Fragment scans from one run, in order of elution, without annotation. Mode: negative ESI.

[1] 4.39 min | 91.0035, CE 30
ms2 = [
    (44.9981,100)
]

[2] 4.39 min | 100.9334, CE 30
ms2 = [
    (59.0137,1),
    (73.0294,3),
    (100.9333,100)
]

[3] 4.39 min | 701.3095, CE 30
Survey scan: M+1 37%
ms2 = [
    (77.9250,4),
    (494.2546,1),
    (514.2824,1),
    (525.2542,1),
    (701.3091,100)
]

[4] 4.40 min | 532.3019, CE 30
ms2 = [
    (59.0343,2),
    (532.3013,100)
]

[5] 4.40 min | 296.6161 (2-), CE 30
ms2 = [
    (96.9598,8),
    (98.9556,3),
    (298.1170,100),
    (298.6168,25),
    (496.2692,3),
    (497.2746,2),
    (498.2744,8)
]

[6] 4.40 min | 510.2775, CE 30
ms2 = [
    (113.0243,24),
    (193.0348,100),
    (194.0386,25)
]

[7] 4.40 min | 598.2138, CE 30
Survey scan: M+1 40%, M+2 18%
ms2 = [
    (100.9336,1),
    (116.9283,13),
    (164.8953,6),
    (480.2777,1),
    (496.2725,13),
    (498.2289,2),
    (514.2837,2),
    (515.2834,2),
    (516.2883,5),
    (517.2864,3),
    (518.2867,4),
    (551.3185,1),
    (552.2052,3),
    (553.3366,1),
    (562.1888,2),
    (580.2025,12),
    (581.2036,1),
    (598.2114,100)
]

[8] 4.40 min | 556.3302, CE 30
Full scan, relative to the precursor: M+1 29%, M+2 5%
ms2 = [
    (61.9229,4),
    (61.9272,31),
    (79.9576,8),
    (80.9652,6),
    (85.0299,3),
    (96.9601,4),
    (142.0163,2),
    (196.9043,3),
    (259.0739,3),
    (297.1168,23),
    (405.2870,7),
    (475.2947,4),
    (494.3155,6),
    (496.0317,2),
    (499.2849,4),
    (513.2595,4),
    (514.2805,4),
    (556.3289,100)
]

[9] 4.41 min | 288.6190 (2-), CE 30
ms2 = [
    (80.9650,1),
    (96.9599,4),
    (98.9554,1),
    (288.6185,100),
    (478.2570,1),
    (479.2648,2),
    (480.2769,2),
    (481.2831,1)
]

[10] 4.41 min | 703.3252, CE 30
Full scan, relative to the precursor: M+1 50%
ms2 = [
    (496.2740,1),
    (703.3238,100)
]

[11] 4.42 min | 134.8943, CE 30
ms2 = [
    (134.8672,4),
    (134.8943,100),
    (134.9215,1)
]

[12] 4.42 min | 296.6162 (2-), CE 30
ms2 = [
    (96.9599,9),
    (98.9559,5),
    (298.1171,100),
    (298.6168,23),
    (496.2737,5),
    (497.2732,2),
    (498.2750,8)
]

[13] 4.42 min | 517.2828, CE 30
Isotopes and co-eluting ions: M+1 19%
ms2 = [
    (57.4773,3),
    (517.2856,100)
]

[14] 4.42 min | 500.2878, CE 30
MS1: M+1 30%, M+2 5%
ms2 = [
    (297.1183,1),
    (500.2893,100)
]

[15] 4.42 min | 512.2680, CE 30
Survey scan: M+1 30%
ms2 = [
    (56.9196,4),
    (512.2664,100)
]

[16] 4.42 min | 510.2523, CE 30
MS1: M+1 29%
ms2 = [
    (193.0347,1),
    (297.1180,4),
    (298.1173,1),
    (510.2507,100)
]

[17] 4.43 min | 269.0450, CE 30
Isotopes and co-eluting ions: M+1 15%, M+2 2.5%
ms2 = [
    (268.9682,1),
    (269.0447,100),
    (269.1038,1),
    (269.1211,1)
]

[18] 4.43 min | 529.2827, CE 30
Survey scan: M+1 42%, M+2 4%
ms2 = [
    (96.9600,1),
    (297.1176,1),
    (529.2847,100)
]

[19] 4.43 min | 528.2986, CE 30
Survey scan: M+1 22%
ms2 = [
    (58.7009,4),
    (296.6161,3),
    (297.1175,1),
    (528.2978,100)
]

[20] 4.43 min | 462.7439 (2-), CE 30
ms2 = [
    (296.1107,1),
    (296.6162,100),
    (297.1180,27),
    (297.6161,2)
]

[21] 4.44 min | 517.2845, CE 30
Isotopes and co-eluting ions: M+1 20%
ms2 = [
    (57.4772,3),
    (57.4804,1),
    (296.6161,1),
    (432.2417,1),
    (517.2878,100)
]

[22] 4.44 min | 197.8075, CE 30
ms2 = [
    (120.8611,1),
    (160.8419,24),
    (162.8388,63),
    (197.8076,100)
]

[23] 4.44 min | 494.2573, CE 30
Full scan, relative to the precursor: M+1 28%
ms2 = [
    (54.9184,4),
    (262.0056,2),
    (264.0026,1),
    (384.1596,2),
    (464.2997,1),
    (494.2551,100)
]

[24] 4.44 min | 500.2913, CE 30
ms2 = [
    (296.1111,1),
    (297.1178,4),
    (500.2894,100)
]

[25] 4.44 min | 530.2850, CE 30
ms2 = [
    (58.9219,3),
    (59.0342,1),
    (96.9600,1),
    (297.1182,1),
    (530.2873,100)
]

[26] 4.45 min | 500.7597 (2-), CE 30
ms2 = [
    (288.6184,2),
    (296.1100,2),
    (296.6161,100),
    (297.1179,25),
    (297.6176,2)
]

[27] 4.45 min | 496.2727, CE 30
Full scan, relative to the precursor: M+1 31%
ms2 = [
    (496.0813,1),
    (496.1196,1),
    (496.2719,100),
    (496.4204,1),
    (496.4629,1)
]

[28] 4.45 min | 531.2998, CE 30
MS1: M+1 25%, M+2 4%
ms2 = [
    (59.0342,3),
    (200.8587,1),
    (531.2953,100)
]

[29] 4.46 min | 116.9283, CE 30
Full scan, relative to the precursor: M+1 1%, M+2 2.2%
ms2 = [
    (73.0294,2),
    (99.9256,1),
    (116.9282,100)
]

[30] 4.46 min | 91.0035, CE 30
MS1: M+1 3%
ms2 = [
    (44.9981,100)
]

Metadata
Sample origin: Mus musculus
Instrument: Thermo Orbitrap Exploris 120
Strain: C57BL/6J
Material: ileal contents
Treatment: sodium fluoride (gavage)
Time: 8 weeks
Extract: 80% methanol-water
Dose: 24 mg/kg
Data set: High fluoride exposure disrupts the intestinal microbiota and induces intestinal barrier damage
